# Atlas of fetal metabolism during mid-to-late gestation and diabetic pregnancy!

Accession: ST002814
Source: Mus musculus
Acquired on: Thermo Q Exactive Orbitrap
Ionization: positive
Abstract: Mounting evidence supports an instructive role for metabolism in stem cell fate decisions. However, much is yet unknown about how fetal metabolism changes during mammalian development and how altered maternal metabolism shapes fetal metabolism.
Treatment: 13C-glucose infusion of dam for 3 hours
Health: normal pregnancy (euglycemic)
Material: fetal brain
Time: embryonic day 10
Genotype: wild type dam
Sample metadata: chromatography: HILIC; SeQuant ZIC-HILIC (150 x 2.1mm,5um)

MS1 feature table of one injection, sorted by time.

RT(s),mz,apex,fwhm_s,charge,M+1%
1104,128.958,3.0e5,25,-,-
1104,105.042,2.1e5,29,-,-
1104,968.774,1.6e5,22,1,16
1104,758.818,1.5e5,28,-,-
1104,211.951,1.5e5,25,-,-
1104,643.836,1.1e5,25,-,-
1104,128.960,1.1e5,29,-,-
1104,842.801,8.4e4,32,-,-
1104,256.058,7.9e4,38,-,-
1104,760.791,7.7e4,22,-,-
1104,926.782,7.0e4,32,-,-
1104,895.782,6.9e4,28,-,-
1104,104.008,6.7e4,29,-,-
1104,292.907,6.2e4,35,-,-
1104,990.754,5.2e4,19,-,-
1104,831.809,4.5e4,29,-,-
1104,234.821,4.2e4,22,-,-
1104,873.800,4.1e4,28,-,-
1104,128.965,4.0e4,32,-,-
1104,250.932,3.9e4,35,-,-
1104,506.872,3.9e4,19,-,-
1104,801.310,3.8e4,22,2,157
1104,274.787,3.8e4,25,-,-
1104,420.865,3.6e4,19,-,-
1104,168.957,3.5e4,22,-,-
1104,257.098,3.3e4,42,-,-
1104,235.015,2.7e4,21,-,-
1104,706.338,2.6e4,25,2,117
1104,340.860,2.5e4,15,-,-
1104,405.198,2.3e4,46,-,-
1104,252.024,2.2e4,25,-,-
1104,362.022,2.2e4,29,-,-
1104,251.943,2.1e4,19,-,-
1104,275.026,2.1e4,19,-,-
1104,169.979,2.0e4,22,-,-
1104,833.781,2.0e4,28,-,-
1106,128.914,2.2e5,29,-,-
1106,128.957,2.1e5,25,-,-
1106,168.920,1.2e5,22,-,-
1106,168.886,1.1e5,29,-,-
1106,78.956,1.1e5,16,-,-
1106,206.943,5.3e4,39,-,-
1106,234.878,5.1e4,29,-,-
1106,180.963,4.6e4,39,-,-
1106,168.975,4.4e4,16,-,-
1106,261.120,4.2e4,302,-,-
1106,234.953,3.1e4,22,-,-
1106,184.961,2.5e4,45,-,-
1106,239.161,1.3e4,32,-,-
1110,128.937,2.6e5,32,-,-
1110,128.971,1.1e5,19,-,-
1110,724.813,3.3e4,25,-,-
1110,116.082,3.0e4,45,-,-
1110,598.841,2.8e4,13,-,-
1110,630.783,1.8e4,14,-,-
1114,542.855,2.9e5,17,1,7
1114,418.855,1.7e5,17,-,-
1114,564.837,1.4e5,17,-,-
1114,480.855,1.4e5,20,-,-
1114,396.847,1.1e5,17,-,-
1114,502.837,1.1e5,17,-,-
1114,648.819,1.0e5,20,-,-
1114,732.801,8.3e4,16,-,-
1114,440.837,8.0e4,17,-,-
1114,626.837,7.8e4,20,-,-
1114,586.818,6.6e4,17,-,-
1114,462.818,6.3e4,14,-,-
1114,816.782,6.2e4,14,-,-
1114,670.800,5.9e4,16,-,-
1114,710.819,5.6e4,16,-,-
1114,794.801,4.0e4,14,-,-
1114,144.932,4.0e4,24,-,-
1114,900.765,4.0e4,10,-,-
1114,524.819,3.6e4,14,-,-
1114,754.783,3.4e4,14,-,-
1114,608.800,2.9e4,14,-,-
1114,692.782,2.8e4,14,-,-
1114,398.871,2.8e4,36,-,-
1114,546.799,1.8e4,14,-,-
1114,165.012,1.4e4,49,-,-
1117,356.854,2.6e5,17,-,-
1117,374.891,2.3e5,20,-,-
1117,268.901,2.0e5,20,-,-
1117,458.873,1.3e5,17,-,-
1117,224.912,8.0e4,20,-,-
1117,144.920,4.7e4,24,-,-
1117,292.881,4.5e4,17,-,-
1117,230.907,3.3e4,24,-,-
1117,336.870,3.2e4,17,-,-
1117,84.912,2.9e4,33,-,-
1117,184.891,2.3e4,17,-,-
1120,558.829,1.7e5,17,-,-
1120,372.828,1.1e5,17,-,-
1120,580.811,8.8e4,13,-,-
1120,434.829,7.5e4,17,-,-
1120,496.829,7.5e4,17,-,-
1120,144.907,6.9e4,20,-,-
1120,144.973,6.7e4,31,-,-
1120,664.793,6.2e4,13,-,-
1120,518.811,4.7e4,13,-,-
